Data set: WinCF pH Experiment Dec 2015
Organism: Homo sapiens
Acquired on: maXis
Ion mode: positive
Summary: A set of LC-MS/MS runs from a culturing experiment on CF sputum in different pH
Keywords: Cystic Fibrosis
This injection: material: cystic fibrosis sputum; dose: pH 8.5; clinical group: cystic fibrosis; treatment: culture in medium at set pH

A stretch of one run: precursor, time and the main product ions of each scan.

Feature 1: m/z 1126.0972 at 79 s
(118.0660, 252)
(146.0586, 129)
(188.0691, 566)
(189.0727, 158)
(199.1940, 117)
(205.0960, 999)
(206.0986, 277)
(207.1101, 125)
(922.0109, 117)
(922.4175, 129)

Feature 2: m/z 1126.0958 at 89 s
(146.0591, 101)
(170.0584, 79)
(188.0674, 412)
(203.0506, 88)
(205.0954, 999)
(227.0764, 96)
(622.0027, 85)
(868.2651, 103)
(908.4816, 85)
(922.0018, 106)

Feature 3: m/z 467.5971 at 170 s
(112.0501, 470)
(125.0579, 114)
(129.1005, 154)
(136.0601, 332)
(152.0567, 999)
(175.0670, 127)
(264.1730, 115)
(286.0794, 117)
(406.2113, 123)
(456.2266, 115)

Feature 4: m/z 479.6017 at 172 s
(120.0682, 115)
(129.1016, 142)
(136.0599, 547)
(137.0651, 135)
(152.0556, 999)
(155.0780, 113)
(174.0375, 168)
(348.0772, 223)
(393.1562, 120)
(471.7517, 115)

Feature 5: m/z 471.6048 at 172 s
(97.0311, 143)
(112.0493, 156)
(136.0619, 999)
(137.0651, 110)
(152.0561, 441)
(153.0572, 108)
(180.0761, 132)
(216.0932, 158)
(268.1073, 138)
(352.0704, 110)

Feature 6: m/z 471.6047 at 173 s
(97.0271, 128)
(134.0460, 113)
(136.0611, 961)
(137.0615, 125)
(152.0558, 999)
(153.0563, 185)
(189.0859, 120)
(195.0717, 134)
(229.1517, 145)
(232.0819, 146)

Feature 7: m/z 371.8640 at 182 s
(110.0712, 656)
(120.0789, 843)
(129.1011, 932)
(181.0582, 457)
(251.1106, 889)
(252.1132, 662)
(255.1407, 825)
(290.1226, 999)
(308.1333, 924)
(329.1868, 623)

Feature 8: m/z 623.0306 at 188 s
(155.0766, 169)
(171.0768, 165)
(211.1117, 147)
(268.1303, 167)
(456.2060, 483)
(465.2512, 144)
(477.9972, 146)
(540.0058, 426)
(615.8164, 144)
(623.0323, 999)

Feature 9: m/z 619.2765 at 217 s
(129.1031, 344)
(141.1005, 278)
(187.1067, 380)
(189.0621, 338)
(217.1171, 695)
(263.1352, 296)
(297.1522, 283)
(304.0946, 999)
(375.1686, 293)
(540.0031, 407)

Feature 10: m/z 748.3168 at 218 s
(189.0841, 300)
(217.1164, 999)
(229.1160, 384)
(403.1679, 357)
(433.1362, 382)
(486.2008, 246)
(504.2094, 727)
(514.1988, 303)
(532.2050, 810)
(533.2179, 270)

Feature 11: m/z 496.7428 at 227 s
(121.0830, 69)
(136.0758, 96)
(156.0994, 75)
(184.0924, 116)
(201.1226, 999)
(202.1261, 125)
(203.1284, 73)
(229.1161, 337)
(230.1179, 72)
(287.1492, 85)

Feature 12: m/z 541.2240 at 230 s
(115.0507, 183)
(144.0736, 173)
(229.1528, 999)
(230.1599, 214)
(284.1208, 206)
(357.9841, 223)
(400.1474, 235)
(401.6599, 173)
(433.2960, 270)
(480.4911, 195)
